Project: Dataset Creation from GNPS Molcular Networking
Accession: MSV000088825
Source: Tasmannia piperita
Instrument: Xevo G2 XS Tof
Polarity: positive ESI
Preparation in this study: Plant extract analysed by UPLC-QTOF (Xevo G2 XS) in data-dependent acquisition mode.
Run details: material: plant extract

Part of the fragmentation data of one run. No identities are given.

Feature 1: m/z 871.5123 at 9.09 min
	peak_mz = 459.2177 | intensity = 8
	peak_mz = 460.2266 | intensity = 7
	peak_mz = 461.2323 | intensity = 5
	peak_mz = 533.2585 | intensity = 100
	peak_mz = 534.2606 | intensity = 26
	peak_mz = 592.2709 | intensity = 21
	peak_mz = 593.2771 | intensity = 89
	peak_mz = 594.2842 | intensity = 24

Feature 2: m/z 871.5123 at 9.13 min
	peak_mz = 459.2177 | intensity = 9
	peak_mz = 460.2266 | intensity = 7
	peak_mz = 461.2279 | intensity = 5
	peak_mz = 533.2585 | intensity = 100
	peak_mz = 534.2559 | intensity = 25
	peak_mz = 592.2709 | intensity = 22
	peak_mz = 593.2771 | intensity = 91
	peak_mz = 594.2792 | intensity = 24

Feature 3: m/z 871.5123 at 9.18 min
	peak_mz = 459.2221 | intensity = 8
	peak_mz = 460.2310 | intensity = 7
	peak_mz = 461.2279 | intensity = 4
	peak_mz = 533.2585 | intensity = 100
	peak_mz = 534.2606 | intensity = 24
	peak_mz = 535.2636 | intensity = 4
	peak_mz = 592.2709 | intensity = 23
	peak_mz = 593.2771 | intensity = 93
	peak_mz = 594.2792 | intensity = 24
	peak_mz = 595.2870 | intensity = 3

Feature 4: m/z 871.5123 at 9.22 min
	peak_mz = 459.2177 | intensity = 9
	peak_mz = 460.2266 | intensity = 8
	peak_mz = 461.2279 | intensity = 5
	peak_mz = 533.2585 | intensity = 100
	peak_mz = 534.2559 | intensity = 27
	peak_mz = 535.2494 | intensity = 3
	peak_mz = 592.2709 | intensity = 22
	peak_mz = 593.2771 | intensity = 89
	peak_mz = 594.2792 | intensity = 26
	peak_mz = 595.2821 | intensity = 4

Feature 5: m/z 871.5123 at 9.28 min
	peak_mz = 184.0718 | intensity = 4
	peak_mz = 459.2177 | intensity = 10
	peak_mz = 460.2310 | intensity = 7
	peak_mz = 461.2323 | intensity = 5
	peak_mz = 533.2585 | intensity = 100
	peak_mz = 534.2606 | intensity = 26
	peak_mz = 535.2636 | intensity = 4
	peak_mz = 592.2709 | intensity = 23
	peak_mz = 593.2771 | intensity = 92
	peak_mz = 594.2792 | intensity = 24

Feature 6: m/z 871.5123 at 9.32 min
	peak_mz = 184.0691 | intensity = 5
	peak_mz = 459.2177 | intensity = 10
	peak_mz = 460.2266 | intensity = 9
	peak_mz = 461.2323 | intensity = 6
	peak_mz = 533.2585 | intensity = 100
	peak_mz = 534.2559 | intensity = 29
	peak_mz = 535.2589 | intensity = 4
	peak_mz = 592.2709 | intensity = 25
	peak_mz = 593.2771 | intensity = 94
	peak_mz = 594.2792 | intensity = 25

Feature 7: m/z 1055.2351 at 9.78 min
	peak_mz = 147.0637 | intensity = 48
	peak_mz = 149.0452 | intensity = 16
	peak_mz = 207.0330 | intensity = 31
	peak_mz = 221.0848 | intensity = 98
	peak_mz = 267.0002 | intensity = 29
	peak_mz = 281.0542 | intensity = 100
	peak_mz = 282.0566 | intensity = 17
	peak_mz = 326.9675 | intensity = 14
	peak_mz = 341.0179 | intensity = 52
	peak_mz = 355.0709 | intensity = 43

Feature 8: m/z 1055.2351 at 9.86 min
	peak_mz = 147.0661 | intensity = 49
	peak_mz = 149.0452 | intensity = 17
	peak_mz = 207.0360 | intensity = 32
	peak_mz = 221.0848 | intensity = 94
	peak_mz = 267.0002 | intensity = 29
	peak_mz = 281.0542 | intensity = 100
	peak_mz = 282.0497 | intensity = 21
	peak_mz = 341.0217 | intensity = 54
	peak_mz = 342.0236 | intensity = 14
	peak_mz = 355.0709 | intensity = 43

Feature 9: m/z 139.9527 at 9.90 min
	peak_mz = 106.9172 | intensity = 100

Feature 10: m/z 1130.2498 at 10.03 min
	peak_mz = 147.0637 | intensity = 43
	peak_mz = 207.0301 | intensity = 34
	peak_mz = 221.0848 | intensity = 100
	peak_mz = 222.0837 | intensity = 27
	peak_mz = 267.0002 | intensity = 23
	peak_mz = 281.0542 | intensity = 85
	peak_mz = 282.0497 | intensity = 27
	peak_mz = 341.0179 | intensity = 71
	peak_mz = 342.0198 | intensity = 26
	peak_mz = 355.0670 | intensity = 48

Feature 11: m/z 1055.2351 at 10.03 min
	peak_mz = 147.0661 | intensity = 46
	peak_mz = 149.0452 | intensity = 16
	peak_mz = 207.0301 | intensity = 34
	peak_mz = 221.0848 | intensity = 97
	peak_mz = 267.0002 | intensity = 28
	peak_mz = 281.0507 | intensity = 100
	peak_mz = 282.0566 | intensity = 17
	peak_mz = 326.9675 | intensity = 13
	peak_mz = 341.0179 | intensity = 57
	peak_mz = 355.0709 | intensity = 44

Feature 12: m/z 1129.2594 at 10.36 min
	peak_mz = 147.0661 | intensity = 44
	peak_mz = 149.0452 | intensity = 15
	peak_mz = 207.0330 | intensity = 34
	peak_mz = 221.0848 | intensity = 100
	peak_mz = 267.0002 | intensity = 27
	peak_mz = 281.0507 | intensity = 93
	peak_mz = 282.0532 | intensity = 17
	peak_mz = 341.0179 | intensity = 85
	peak_mz = 342.0198 | intensity = 17
	peak_mz = 355.0709 | intensity = 58

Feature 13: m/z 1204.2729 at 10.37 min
	peak_mz = 147.0661 | intensity = 42
	peak_mz = 207.0330 | intensity = 31
	peak_mz = 221.0848 | intensity = 100
	peak_mz = 222.0898 | intensity = 21
	peak_mz = 281.0542 | intensity = 90
	peak_mz = 282.0532 | intensity = 25
	peak_mz = 341.0179 | intensity = 65
	peak_mz = 342.0198 | intensity = 22
	peak_mz = 355.0709 | intensity = 48
	peak_mz = 356.0662 | intensity = 17

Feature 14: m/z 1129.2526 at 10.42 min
	peak_mz = 147.0661 | intensity = 42
	peak_mz = 207.0360 | intensity = 33
	peak_mz = 221.0848 | intensity = 100
	peak_mz = 267.0002 | intensity = 26
	peak_mz = 281.0507 | intensity = 92
	peak_mz = 282.0497 | intensity = 16
	peak_mz = 341.0179 | intensity = 83
	peak_mz = 342.0161 | intensity = 18
	peak_mz = 355.0709 | intensity = 60
	peak_mz = 356.0700 | intensity = 14

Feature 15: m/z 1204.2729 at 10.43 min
	peak_mz = 147.0661 | intensity = 40
	peak_mz = 207.0330 | intensity = 34
	peak_mz = 221.0848 | intensity = 100
	peak_mz = 222.0837 | intensity = 22
	peak_mz = 281.0542 | intensity = 94
	peak_mz = 282.0532 | intensity = 27
	peak_mz = 341.0179 | intensity = 71
	peak_mz = 342.0198 | intensity = 25
	peak_mz = 355.0709 | intensity = 47
	peak_mz = 356.0662 | intensity = 18

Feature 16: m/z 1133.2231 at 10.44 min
	peak_mz = 147.0637 | intensity = 66
	peak_mz = 221.0848 | intensity = 100
	peak_mz = 222.0868 | intensity = 41
	peak_mz = 223.0819 | intensity = 51
	peak_mz = 281.0473 | intensity = 67
	peak_mz = 282.0497 | intensity = 47
	peak_mz = 283.0470 | intensity = 56
	peak_mz = 341.0179 | intensity = 49
	peak_mz = 342.0236 | intensity = 44
	peak_mz = 343.0157 | intensity = 68

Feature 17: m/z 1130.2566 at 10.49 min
	peak_mz = 147.0661 | intensity = 45
	peak_mz = 207.0330 | intensity = 33
	peak_mz = 221.0848 | intensity = 100
	peak_mz = 267.0002 | intensity = 26
	peak_mz = 281.0507 | intensity = 90
	peak_mz = 282.0497 | intensity = 25
	peak_mz = 341.0179 | intensity = 70
	peak_mz = 342.0198 | intensity = 29
	peak_mz = 355.0709 | intensity = 49
	peak_mz = 356.0700 | intensity = 22

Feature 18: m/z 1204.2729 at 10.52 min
	peak_mz = 147.0661 | intensity = 37
	peak_mz = 207.0330 | intensity = 30
	peak_mz = 221.0848 | intensity = 100
	peak_mz = 222.0868 | intensity = 19
	peak_mz = 281.0507 | intensity = 92
	peak_mz = 282.0532 | intensity = 25
	peak_mz = 341.0179 | intensity = 62
	peak_mz = 342.0161 | intensity = 23
	peak_mz = 355.0709 | intensity = 44
	peak_mz = 356.0700 | intensity = 17

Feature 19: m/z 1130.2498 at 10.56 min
	peak_mz = 147.0661 | intensity = 42
	peak_mz = 207.0330 | intensity = 37
	peak_mz = 221.0848 | intensity = 100
	peak_mz = 222.0868 | intensity = 23
	peak_mz = 267.0002 | intensity = 24
	peak_mz = 281.0507 | intensity = 88
	peak_mz = 282.0497 | intensity = 25
	peak_mz = 341.0179 | intensity = 68
	peak_mz = 342.0161 | intensity = 26
	peak_mz = 355.0709 | intensity = 47

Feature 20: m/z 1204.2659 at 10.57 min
	peak_mz = 147.0637 | intensity = 36
	peak_mz = 207.0330 | intensity = 30
	peak_mz = 221.0848 | intensity = 100
	peak_mz = 222.0837 | intensity = 23
	peak_mz = 281.0542 | intensity = 93
	peak_mz = 282.0497 | intensity = 23
	peak_mz = 341.0179 | intensity = 60
	peak_mz = 342.0161 | intensity = 24
	peak_mz = 355.0709 | intensity = 44
	peak_mz = 356.0739 | intensity = 18

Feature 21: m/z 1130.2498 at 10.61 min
	peak_mz = 147.0661 | intensity = 40
	peak_mz = 207.0330 | intensity = 32
	peak_mz = 221.0848 | intensity = 100
	peak_mz = 267.0002 | intensity = 22
	peak_mz = 281.0507 | intensity = 79
	peak_mz = 282.0532 | intensity = 21
	peak_mz = 341.0179 | intensity = 66
	peak_mz = 342.0161 | intensity = 25
	peak_mz = 355.0709 | intensity = 45
	peak_mz = 356.0700 | intensity = 21

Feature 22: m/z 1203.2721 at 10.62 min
	peak_mz = 147.0661 | intensity = 36
	peak_mz = 207.0330 | intensity = 32
	peak_mz = 221.0848 | intensity = 100
	peak_mz = 222.0837 | intensity = 14
	peak_mz = 267.0002 | intensity = 17
	peak_mz = 281.0507 | intensity = 96
	peak_mz = 282.0497 | intensity = 15
	peak_mz = 341.0179 | intensity = 73
	peak_mz = 342.0161 | intensity = 14
	peak_mz = 355.0709 | intensity = 48

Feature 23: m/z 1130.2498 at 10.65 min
	peak_mz = 147.0637 | intensity = 44
	peak_mz = 207.0330 | intensity = 33
	peak_mz = 221.0848 | intensity = 100
	peak_mz = 222.0868 | intensity = 22
	peak_mz = 267.0002 | intensity = 23
	peak_mz = 281.0507 | intensity = 85
	peak_mz = 282.0497 | intensity = 27
	peak_mz = 341.0179 | intensity = 72
	peak_mz = 342.0198 | intensity = 28
	peak_mz = 355.0709 | intensity = 49

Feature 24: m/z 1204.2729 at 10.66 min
	peak_mz = 147.0661 | intensity = 40
	peak_mz = 207.0330 | intensity = 33
	peak_mz = 221.0848 | intensity = 100
	peak_mz = 222.0837 | intensity = 21
	peak_mz = 267.0002 | intensity = 18
	peak_mz = 281.0507 | intensity = 97
	peak_mz = 282.0497 | intensity = 24
	peak_mz = 341.0179 | intensity = 71
	peak_mz = 342.0198 | intensity = 24
	peak_mz = 355.0709 | intensity = 46

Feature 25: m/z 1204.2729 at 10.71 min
	peak_mz = 147.0661 | intensity = 40
	peak_mz = 207.0360 | intensity = 33
	peak_mz = 221.0848 | intensity = 100
	peak_mz = 222.0868 | intensity = 21
	peak_mz = 281.0507 | intensity = 98
	peak_mz = 282.0497 | intensity = 28
	peak_mz = 341.0179 | intensity = 72
	peak_mz = 342.0161 | intensity = 25
	peak_mz = 355.0709 | intensity = 51
	peak_mz = 356.0700 | intensity = 20

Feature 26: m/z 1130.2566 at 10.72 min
	peak_mz = 147.0661 | intensity = 42
	peak_mz = 207.0330 | intensity = 30
	peak_mz = 221.0848 | intensity = 100
	peak_mz = 222.0898 | intensity = 21
	peak_mz = 267.0002 | intensity = 23
	peak_mz = 281.0542 | intensity = 78
	peak_mz = 282.0497 | intensity = 24
	peak_mz = 341.0179 | intensity = 64
	peak_mz = 342.0161 | intensity = 24
	peak_mz = 355.0709 | intensity = 46

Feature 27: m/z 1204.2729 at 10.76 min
	peak_mz = 147.0661 | intensity = 39
	peak_mz = 207.0330 | intensity = 33
	peak_mz = 221.0848 | intensity = 97
	peak_mz = 222.0837 | intensity = 19
	peak_mz = 281.0507 | intensity = 100
	peak_mz = 282.0497 | intensity = 24
	peak_mz = 341.0179 | intensity = 66
	peak_mz = 342.0236 | intensity = 24
	peak_mz = 355.0709 | intensity = 47
	peak_mz = 356.0739 | intensity = 20

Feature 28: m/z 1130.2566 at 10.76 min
	peak_mz = 147.0661 | intensity = 48
	peak_mz = 207.0330 | intensity = 35
	peak_mz = 221.0848 | intensity = 100
	peak_mz = 267.0002 | intensity = 23
	peak_mz = 281.0542 | intensity = 81
	peak_mz = 282.0532 | intensity = 26
	peak_mz = 341.0179 | intensity = 74
	peak_mz = 342.0198 | intensity = 26
	peak_mz = 355.0709 | intensity = 55
	peak_mz = 356.0739 | intensity = 22

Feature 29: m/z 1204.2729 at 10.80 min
	peak_mz = 147.0661 | intensity = 38
	peak_mz = 207.0330 | intensity = 33
	peak_mz = 221.0848 | intensity = 100
	peak_mz = 222.0837 | intensity = 20
	peak_mz = 281.0542 | intensity = 98
	peak_mz = 282.0566 | intensity = 28
	peak_mz = 341.0179 | intensity = 79
	peak_mz = 342.0198 | intensity = 26
	peak_mz = 355.0709 | intensity = 49
	peak_mz = 356.0739 | intensity = 20

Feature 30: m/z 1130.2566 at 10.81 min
	peak_mz = 147.0661 | intensity = 47
	peak_mz = 207.0330 | intensity = 35
	peak_mz = 221.0848 | intensity = 100
	peak_mz = 222.0837 | intensity = 22
	peak_mz = 267.0002 | intensity = 22
	peak_mz = 281.0542 | intensity = 86
	peak_mz = 282.0566 | intensity = 24
	peak_mz = 341.0179 | intensity = 71
	peak_mz = 342.0198 | intensity = 27
	peak_mz = 355.0709 | intensity = 47

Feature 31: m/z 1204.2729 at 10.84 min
	peak_mz = 147.0661 | intensity = 40
	peak_mz = 207.0330 | intensity = 33
	peak_mz = 221.0848 | intensity = 100
	peak_mz = 222.0868 | intensity = 20
	peak_mz = 281.0542 | intensity = 97
	peak_mz = 282.0532 | intensity = 28
	peak_mz = 341.0179 | intensity = 76
	peak_mz = 342.0161 | intensity = 26
	peak_mz = 355.0709 | intensity = 52
	peak_mz = 356.0739 | intensity = 20

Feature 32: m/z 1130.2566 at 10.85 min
	peak_mz = 147.0661 | intensity = 44
	peak_mz = 207.0330 | intensity = 34
	peak_mz = 221.0848 | intensity = 100
	peak_mz = 266.9969 | intensity = 22
	peak_mz = 281.0542 | intensity = 77
	peak_mz = 282.0532 | intensity = 24
	peak_mz = 341.0179 | intensity = 69
	peak_mz = 342.0198 | intensity = 25
	peak_mz = 355.0709 | intensity = 48
	peak_mz = 356.0739 | intensity = 20

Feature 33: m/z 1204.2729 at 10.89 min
	peak_mz = 147.0637 | intensity = 42
	peak_mz = 207.0330 | intensity = 31
	peak_mz = 221.0848 | intensity = 96
	peak_mz = 222.0837 | intensity = 18
	peak_mz = 281.0542 | intensity = 100
	peak_mz = 282.0532 | intensity = 26
	peak_mz = 341.0179 | intensity = 72
	peak_mz = 342.0198 | intensity = 24
	peak_mz = 355.0709 | intensity = 48
	peak_mz = 356.0662 | intensity = 19

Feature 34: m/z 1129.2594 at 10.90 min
	peak_mz = 147.0661 | intensity = 43
	peak_mz = 149.0452 | intensity = 14
	peak_mz = 207.0360 | intensity = 32
	peak_mz = 221.0848 | intensity = 100
	peak_mz = 267.0002 | intensity = 23
	peak_mz = 281.0507 | intensity = 90
	peak_mz = 282.0497 | intensity = 15
	peak_mz = 341.0179 | intensity = 83
	peak_mz = 342.0161 | intensity = 16
	peak_mz = 355.0709 | intensity = 56

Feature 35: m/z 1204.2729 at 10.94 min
	peak_mz = 147.0661 | intensity = 42
	peak_mz = 207.0330 | intensity = 33
	peak_mz = 221.0848 | intensity = 100
	peak_mz = 222.0868 | intensity = 23
	peak_mz = 281.0507 | intensity = 97
	peak_mz = 282.0532 | intensity = 26
	peak_mz = 341.0179 | intensity = 72
	peak_mz = 342.0161 | intensity = 23
	peak_mz = 355.0709 | intensity = 46
	peak_mz = 356.0700 | intensity = 21

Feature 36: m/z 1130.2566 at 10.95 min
	peak_mz = 147.0637 | intensity = 44
	peak_mz = 207.0330 | intensity = 36
	peak_mz = 221.0848 | intensity = 100
	peak_mz = 222.0898 | intensity = 22
	peak_mz = 267.0002 | intensity = 23
	peak_mz = 281.0542 | intensity = 82
	peak_mz = 282.0497 | intensity = 23
	peak_mz = 341.0217 | intensity = 63
	peak_mz = 342.0198 | intensity = 25
	peak_mz = 355.0709 | intensity = 46

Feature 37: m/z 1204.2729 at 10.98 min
	peak_mz = 147.0661 | intensity = 37
	peak_mz = 207.0330 | intensity = 35
	peak_mz = 221.0848 | intensity = 100
	peak_mz = 222.0837 | intensity = 20
	peak_mz = 267.0002 | intensity = 19
	peak_mz = 281.0507 | intensity = 97
	peak_mz = 282.0532 | intensity = 25
	peak_mz = 341.0217 | intensity = 67
	peak_mz = 342.0161 | intensity = 24
	peak_mz = 355.0709 | intensity = 47

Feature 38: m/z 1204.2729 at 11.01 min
	peak_mz = 147.0661 | intensity = 40
	peak_mz = 207.0301 | intensity = 31
	peak_mz = 221.0848 | intensity = 100
	peak_mz = 222.0837 | intensity = 21
	peak_mz = 281.0542 | intensity = 100
	peak_mz = 282.0532 | intensity = 25
	peak_mz = 341.0179 | intensity = 68
	peak_mz = 342.0198 | intensity = 26
	peak_mz = 355.0709 | intensity = 49
	peak_mz = 356.0739 | intensity = 21

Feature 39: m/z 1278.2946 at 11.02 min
	peak_mz = 147.0661 | intensity = 35
	peak_mz = 207.0330 | intensity = 29
	peak_mz = 221.0848 | intensity = 100
	peak_mz = 222.0898 | intensity = 21
	peak_mz = 281.0507 | intensity = 90
	peak_mz = 282.0532 | intensity = 25
	peak_mz = 341.0179 | intensity = 56
	peak_mz = 342.0161 | intensity = 20
	peak_mz = 355.0709 | intensity = 59
	peak_mz = 356.0739 | intensity = 24

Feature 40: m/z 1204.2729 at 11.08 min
	peak_mz = 147.0661 | intensity = 43
	peak_mz = 207.0330 | intensity = 35
	peak_mz = 221.0848 | intensity = 100
	peak_mz = 222.0868 | intensity = 21
	peak_mz = 281.0542 | intensity = 99
	peak_mz = 282.0532 | intensity = 27
	peak_mz = 341.0217 | intensity = 70
	peak_mz = 342.0198 | intensity = 26
	peak_mz = 355.0709 | intensity = 48
	peak_mz = 356.0739 | intensity = 20

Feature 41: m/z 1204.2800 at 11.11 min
	peak_mz = 147.0661 | intensity = 39
	peak_mz = 207.0330 | intensity = 33
	peak_mz = 221.0848 | intensity = 100
	peak_mz = 222.0868 | intensity = 22
	peak_mz = 281.0542 | intensity = 98
	peak_mz = 282.0532 | intensity = 25
	peak_mz = 341.0179 | intensity = 65
	peak_mz = 342.0198 | intensity = 23
	peak_mz = 355.0709 | intensity = 52
	peak_mz = 356.0739 | intensity = 21

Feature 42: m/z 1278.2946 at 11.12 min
	peak_mz = 147.0661 | intensity = 35
	peak_mz = 207.0330 | intensity = 28
	peak_mz = 221.0848 | intensity = 100
	peak_mz = 222.0868 | intensity = 19
	peak_mz = 281.0507 | intensity = 91
	peak_mz = 282.0532 | intensity = 23
	peak_mz = 341.0217 | intensity = 55
	peak_mz = 342.0236 | intensity = 18
	peak_mz = 355.0709 | intensity = 63
	peak_mz = 356.0739 | intensity = 22

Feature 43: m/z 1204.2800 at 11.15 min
	peak_mz = 147.0661 | intensity = 41
	peak_mz = 207.0330 | intensity = 35
	peak_mz = 221.0848 | intensity = 97
	peak_mz = 222.0868 | intensity = 21
	peak_mz = 267.0002 | intensity = 19
	peak_mz = 281.0542 | intensity = 100
	peak_mz = 282.0532 | intensity = 26
	peak_mz = 341.0179 | intensity = 69
	peak_mz = 342.0198 | intensity = 27
	peak_mz = 355.0709 | intensity = 48

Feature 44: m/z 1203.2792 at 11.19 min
	peak_mz = 147.0661 | intensity = 36
	peak_mz = 207.0330 | intensity = 29
	peak_mz = 221.0848 | intensity = 94
	peak_mz = 267.0002 | intensity = 16
	peak_mz = 281.0542 | intensity = 100
	peak_mz = 282.0497 | intensity = 15
	peak_mz = 341.0217 | intensity = 75
	peak_mz = 342.0198 | intensity = 17
	peak_mz = 355.0709 | intensity = 56
	peak_mz = 415.0365 | intensity = 13

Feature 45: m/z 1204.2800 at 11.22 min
	peak_mz = 147.0661 | intensity = 39
	peak_mz = 207.0330 | intensity = 32
	peak_mz = 221.0848 | intensity = 100
	peak_mz = 222.0868 | intensity = 19
	peak_mz = 281.0542 | intensity = 89
	peak_mz = 282.0532 | intensity = 25
	peak_mz = 341.0179 | intensity = 66
	peak_mz = 342.0236 | intensity = 22
	peak_mz = 355.0709 | intensity = 45
	peak_mz = 356.0739 | intensity = 19

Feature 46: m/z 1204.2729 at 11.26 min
	peak_mz = 147.0661 | intensity = 41
	peak_mz = 207.0330 | intensity = 32
	peak_mz = 221.0848 | intensity = 98
	peak_mz = 222.0898 | intensity = 23
	peak_mz = 281.0542 | intensity = 100
	peak_mz = 282.0532 | intensity = 26
	peak_mz = 341.0179 | intensity = 71
	peak_mz = 342.0161 | intensity = 22
	peak_mz = 355.0709 | intensity = 48
	peak_mz = 356.0700 | intensity = 18

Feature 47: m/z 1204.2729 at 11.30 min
	peak_mz = 147.0661 | intensity = 42
	peak_mz = 207.0330 | intensity = 35
	peak_mz = 221.0848 | intensity = 100
	peak_mz = 222.0898 | intensity = 20
	peak_mz = 281.0542 | intensity = 99
	peak_mz = 282.0532 | intensity = 27
	peak_mz = 341.0179 | intensity = 71
	peak_mz = 342.0198 | intensity = 26
	peak_mz = 355.0709 | intensity = 51
	peak_mz = 356.0739 | intensity = 19

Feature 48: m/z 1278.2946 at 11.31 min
	peak_mz = 147.0661 | intensity = 37
	peak_mz = 207.0360 | intensity = 31
	peak_mz = 221.0848 | intensity = 100
	peak_mz = 222.0868 | intensity = 21
	peak_mz = 281.0542 | intensity = 96
	peak_mz = 282.0532 | intensity = 27
	peak_mz = 341.0179 | intensity = 55
	peak_mz = 342.0236 | intensity = 19
	peak_mz = 355.0709 | intensity = 64
	peak_mz = 356.0739 | intensity = 23

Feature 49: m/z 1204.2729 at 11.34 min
	peak_mz = 147.0661 | intensity = 40
	peak_mz = 207.0330 | intensity = 33
	peak_mz = 221.0848 | intensity = 91
	peak_mz = 222.0868 | intensity = 20
	peak_mz = 281.0542 | intensity = 100
	peak_mz = 282.0532 | intensity = 23
	peak_mz = 341.0179 | intensity = 69
	peak_mz = 342.0161 | intensity = 27
	peak_mz = 355.0709 | intensity = 49
	peak_mz = 356.0739 | intensity = 18

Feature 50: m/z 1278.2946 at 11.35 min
	peak_mz = 147.0661 | intensity = 35
	peak_mz = 207.0360 | intensity = 30
	peak_mz = 221.0848 | intensity = 100
	peak_mz = 222.0837 | intensity = 21
	peak_mz = 281.0542 | intensity = 92
	peak_mz = 282.0532 | intensity = 23
	peak_mz = 341.0179 | intensity = 49
	peak_mz = 342.0236 | intensity = 17
	peak_mz = 355.0709 | intensity = 62
	peak_mz = 356.0700 | intensity = 24

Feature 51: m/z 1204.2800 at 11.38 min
	peak_mz = 147.0661 | intensity = 38
	peak_mz = 207.0330 | intensity = 32
	peak_mz = 221.0848 | intensity = 98
	peak_mz = 222.0837 | intensity = 20
	peak_mz = 281.0542 | intensity = 100
	peak_mz = 282.0532 | intensity = 26
	peak_mz = 341.0179 | intensity = 71
	peak_mz = 342.0198 | intensity = 22
	peak_mz = 355.0709 | intensity = 45
	peak_mz = 356.0739 | intensity = 18

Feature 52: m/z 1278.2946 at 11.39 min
	peak_mz = 147.0661 | intensity = 34
	peak_mz = 207.0330 | intensity = 29
	peak_mz = 221.0848 | intensity = 100
	peak_mz = 222.0868 | intensity = 19
	peak_mz = 281.0507 | intensity = 89
	peak_mz = 282.0497 | intensity = 22
	peak_mz = 341.0179 | intensity = 52
	peak_mz = 342.0236 | intensity = 16
	peak_mz = 355.0709 | intensity = 59
	peak_mz = 356.0739 | intensity = 20

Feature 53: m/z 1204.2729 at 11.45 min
	peak_mz = 147.0661 | intensity = 42
	peak_mz = 207.0360 | intensity = 31
	peak_mz = 221.0848 | intensity = 100
	peak_mz = 222.0837 | intensity = 20
	peak_mz = 281.0542 | intensity = 98
	peak_mz = 282.0532 | intensity = 27
	peak_mz = 341.0217 | intensity = 72
	peak_mz = 342.0161 | intensity = 25
	peak_mz = 355.0709 | intensity = 53
	peak_mz = 356.0739 | intensity = 20

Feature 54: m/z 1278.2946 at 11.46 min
	peak_mz = 147.0661 | intensity = 35
	peak_mz = 207.0330 | intensity = 30
	peak_mz = 221.0848 | intensity = 98
	peak_mz = 222.0868 | intensity = 19
	peak_mz = 281.0542 | intensity = 100
	peak_mz = 282.0532 | intensity = 24
	peak_mz = 341.0217 | intensity = 57
	peak_mz = 342.0161 | intensity = 19
	peak_mz = 355.0709 | intensity = 63
	peak_mz = 356.0739 | intensity = 27

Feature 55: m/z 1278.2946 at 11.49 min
	peak_mz = 147.0661 | intensity = 30
	peak_mz = 207.0330 | intensity = 29
	peak_mz = 221.0848 | intensity = 100
	peak_mz = 222.0898 | intensity = 20
	peak_mz = 281.0542 | intensity = 96
	peak_mz = 282.0532 | intensity = 23
	peak_mz = 341.0179 | intensity = 56
	peak_mz = 342.0198 | intensity = 18
	peak_mz = 355.0709 | intensity = 63
	peak_mz = 356.0739 | intensity = 23

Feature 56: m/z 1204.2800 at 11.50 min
	peak_mz = 147.0661 | intensity = 41
	peak_mz = 207.0301 | intensity = 28
	peak_mz = 221.0848 | intensity = 100
	peak_mz = 222.0868 | intensity = 21
	peak_mz = 281.0542 | intensity = 95
	peak_mz = 282.0532 | intensity = 27
	peak_mz = 341.0179 | intensity = 69
	peak_mz = 342.0161 | intensity = 22
	peak_mz = 355.0709 | intensity = 51
	peak_mz = 356.0700 | intensity = 21

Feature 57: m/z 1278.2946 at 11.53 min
	peak_mz = 147.0661 | intensity = 35
	peak_mz = 207.0330 | intensity = 30
	peak_mz = 221.0848 | intensity = 100
	peak_mz = 222.0868 | intensity = 20
	peak_mz = 281.0542 | intensity = 100
	peak_mz = 282.0532 | intensity = 26
	peak_mz = 341.0179 | intensity = 58
	peak_mz = 342.0198 | intensity = 19
	peak_mz = 355.0709 | intensity = 67
	peak_mz = 356.0700 | intensity = 25

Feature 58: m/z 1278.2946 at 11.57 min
	peak_mz = 147.0661 | intensity = 34
	peak_mz = 207.0360 | intensity = 29
	peak_mz = 221.0848 | intensity = 98
	peak_mz = 222.0837 | intensity = 18
	peak_mz = 281.0542 | intensity = 100
	peak_mz = 282.0532 | intensity = 26
	peak_mz = 341.0179 | intensity = 56
	peak_mz = 342.0161 | intensity = 19
	peak_mz = 355.0709 | intensity = 66
	peak_mz = 356.0739 | intensity = 22

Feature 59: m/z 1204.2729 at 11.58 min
	peak_mz = 147.0661 | intensity = 42
	peak_mz = 207.0360 | intensity = 33
	peak_mz = 221.0848 | intensity = 98
	peak_mz = 222.0898 | intensity = 21
	peak_mz = 281.0542 | intensity = 100
	peak_mz = 282.0532 | intensity = 28
	peak_mz = 341.0179 | intensity = 72
	peak_mz = 342.0236 | intensity = 25
	peak_mz = 355.0709 | intensity = 46
	peak_mz = 356.0700 | intensity = 18

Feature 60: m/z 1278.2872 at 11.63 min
	peak_mz = 147.0661 | intensity = 30
	peak_mz = 207.0330 | intensity = 29
	peak_mz = 221.0848 | intensity = 100
	peak_mz = 222.0868 | intensity = 20
	peak_mz = 281.0542 | intensity = 93
	peak_mz = 282.0532 | intensity = 24
	peak_mz = 341.0179 | intensity = 55
	peak_mz = 342.0198 | intensity = 20
	peak_mz = 355.0709 | intensity = 62
	peak_mz = 356.0700 | intensity = 23

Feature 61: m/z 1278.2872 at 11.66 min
	peak_mz = 147.0661 | intensity = 34
	peak_mz = 207.0330 | intensity = 30
	peak_mz = 221.0848 | intensity = 100
	peak_mz = 222.0868 | intensity = 19
	peak_mz = 281.0507 | intensity = 92
	peak_mz = 282.0566 | intensity = 23
	peak_mz = 341.0179 | intensity = 56
	peak_mz = 342.0161 | intensity = 18
	peak_mz = 355.0709 | intensity = 61
	peak_mz = 356.0700 | intensity = 23

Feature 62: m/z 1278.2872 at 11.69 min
	peak_mz = 147.0661 | intensity = 31
	peak_mz = 207.0330 | intensity = 29
	peak_mz = 221.0848 | intensity = 100
	peak_mz = 222.0898 | intensity = 20
	peak_mz = 281.0507 | intensity = 91
	peak_mz = 282.0497 | intensity = 21
	peak_mz = 341.0179 | intensity = 55
	peak_mz = 342.0161 | intensity = 15
	peak_mz = 355.0709 | intensity = 59
	peak_mz = 356.0700 | intensity = 22

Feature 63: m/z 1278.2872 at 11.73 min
	peak_mz = 147.0637 | intensity = 33
	peak_mz = 207.0360 | intensity = 28
	peak_mz = 221.0848 | intensity = 100
	peak_mz = 222.0837 | intensity = 19
	peak_mz = 281.0507 | intensity = 82
	peak_mz = 282.0497 | intensity = 22
	peak_mz = 341.0179 | intensity = 50
	peak_mz = 342.0123 | intensity = 16
	peak_mz = 355.0709 | intensity = 56
	peak_mz = 356.0700 | intensity = 20
